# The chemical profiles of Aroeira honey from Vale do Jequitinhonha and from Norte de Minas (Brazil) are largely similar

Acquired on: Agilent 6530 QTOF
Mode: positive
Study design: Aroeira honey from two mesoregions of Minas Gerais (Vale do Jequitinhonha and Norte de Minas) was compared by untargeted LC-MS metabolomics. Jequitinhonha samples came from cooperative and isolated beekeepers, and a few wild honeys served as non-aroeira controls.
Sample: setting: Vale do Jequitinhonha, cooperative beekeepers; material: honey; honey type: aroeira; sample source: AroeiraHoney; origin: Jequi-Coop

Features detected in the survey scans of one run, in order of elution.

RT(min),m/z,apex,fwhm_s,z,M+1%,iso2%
10.11,254.115,1.1e3,4,-,-,-
10.11,273.127,1.0e3,6,-,-,-
10.11,157.077,1.0e3,5,-,-,-
10.13,476.307,2.1e3,5,-,-,-
10.13,103.055,1.9e3,5,-,-,-
10.14,459.279,1.9e3,5,-,-,-
10.14,289.124,1.0e3,11,-,-,-
10.14,363.110,1.0e3,6,-,-,-
10.14,105.035,9.8e2,3,-,-,-
10.15,425.172,1.5e3,6,-,-,-
10.15,359.167,1.0e3,4,-,-,-
10.15,119.049,9.9e2,3,-,-,-
10.16,134.893,1.3e3,20,-,-,-
10.16,216.121,1.2e3,8,-,-,-
10.16,251.128,1.0e3,3,-,-,-
10.17,455.181,3.8e3,5,1,33,-
10.17,180.102,2.6e3,4,-,-,-
10.17,261.127,1.3e3,7,-,-,-
10.17,159.010,1.1e3,3,-,-,-
10.18,211.028,2.7e3,4,-,-,-
10.18,162.091,2.2e3,8,-,-,-
10.18,309.160,2.1e3,5,-,-,-
10.18,109.066,2.0e3,5,-,-,-
10.18,114.092,1.4e3,24,-,-,-
10.18,193.016,1.3e3,3,-,-,-
10.18,134.059,1.3e3,6,-,-,-
10.18,209.116,1.1e3,12,-,-,-
10.19,349.101,2.8e3,24,-,-,-
10.19,367.070,1.7e3,8,-,-,-
10.19,353.151,1.7e3,8,-,-,-
10.19,259.094,1.3e3,3,-,-,-
10.19,456.190,1.2e3,3,-,-,-
10.19,137.059,2.0e3,12,-,-,-
10.19,279.159,1.8e3,9,-,-,-
10.19,259.153,1.4e3,13,-,-,-
10.19,409.183,1.1e3,5,-,-,-
10.20,495.243,2.0e3,3,-,-,-
10.20,274.107,1.6e3,4,-,-,-
10.20,134.061,1.6e3,4,-,-,-
10.20,249.148,1.2e3,4,-,-,-
10.21,109.072,1.5e3,5,-,-,-
10.21,111.091,1.3e3,12,-,-,-
10.21,521.283,1.1e3,3,-,-,-
10.21,241.098,9.8e2,7,-,-,-
10.22,329.173,1.4e3,14,-,-,-
10.22,303.144,1.3e3,8,-,-,-
10.22,209.154,1.2e3,5,-,-,-
10.23,150.126,1.5e3,15,-,-,-
10.24,420.156,2.2e3,4,-,-,-
10.24,151.114,1.2e3,6,-,-,-
10.24,167.034,1.1e3,13,-,-,-
10.24,204.887,1.0e3,6,-,-,-
10.24,257.135,1.0e3,6,-,-,-
10.24,164.929,9.9e2,9,-,-,-
10.25,321.094,1.2e3,7,-,-,-
10.25,445.797,2.2e3,55,-,-,-
10.25,179.107,1.9e3,5,-,-,-
10.25,297.095,1.6e3,7,-,-,-
10.25,315.157,1.3e3,7,-,-,-
10.25,223.065,1.1e3,8,-,-,-
10.25,308.112,1.1e3,12,-,-,-
10.26,324.122,2.3e3,5,-,-,-
10.26,135.117,1.5e3,10,-,-,-
10.26,137.098,1.3e3,4,-,-,-
10.26,289.128,1.2e3,7,-,-,-
10.26,162.111,1.1e3,12,-,-,-
10.27,158.059,2.3e3,5,-,-,-
10.27,123.116,1.5e3,10,-,-,-
10.27,509.218,1.1e3,3,-,-,-
10.27,221.118,1.0e3,5,-,-,-
10.27,325.124,9.8e2,4,-,-,-
10.28,119.086,3.1e3,4,-,-,-
10.28,189.127,3.1e3,5,-,-,-
10.28,147.116,2.1e3,4,-,-,-
10.28,165.055,1.3e3,7,-,-,-
10.28,144.100,1.1e3,7,-,-,-
10.28,262.108,1.1e3,7,-,-,-
10.28,197.072,1.1e3,5,-,-,-
10.28,124.991,1.1e3,13,-,-,-
10.29,165.127,2.5e3,5,-,-,-
10.29,189.129,2.4e3,3,-,-,-
10.29,105.070,2.2e3,6,-,-,-
10.29,161.132,1.6e3,6,-,-,-
10.29,133.099,1.3e3,4,-,-,-
10.29,179.141,1.3e3,5,-,-,-
10.29,327.142,1.1e3,7,-,-,-
10.29,399.221,1.0e3,5,-,-,-
10.29,289.159,9.9e2,6,-,-,-
10.29,153.053,9.8e2,8,-,-,-
10.30,351.098,2.8e3,11,-,-,-
10.30,349.099,2.4e3,14,-,-,-
10.30,356.176,2.0e3,4,-,-,-
10.30,309.105,1.7e3,5,-,-,-
10.30,124.084,1.5e3,5,-,-,-
10.30,149.058,1.4e3,5,-,-,-
10.30,347.164,1.1e3,8,-,-,-
10.30,369.147,9.8e2,5,-,-,-
10.30,337.125,2.1e3,5,1,31,-
10.30,416.250,2.0e3,3,-,-,-
10.30,335.101,1.7e3,15,-,-,-
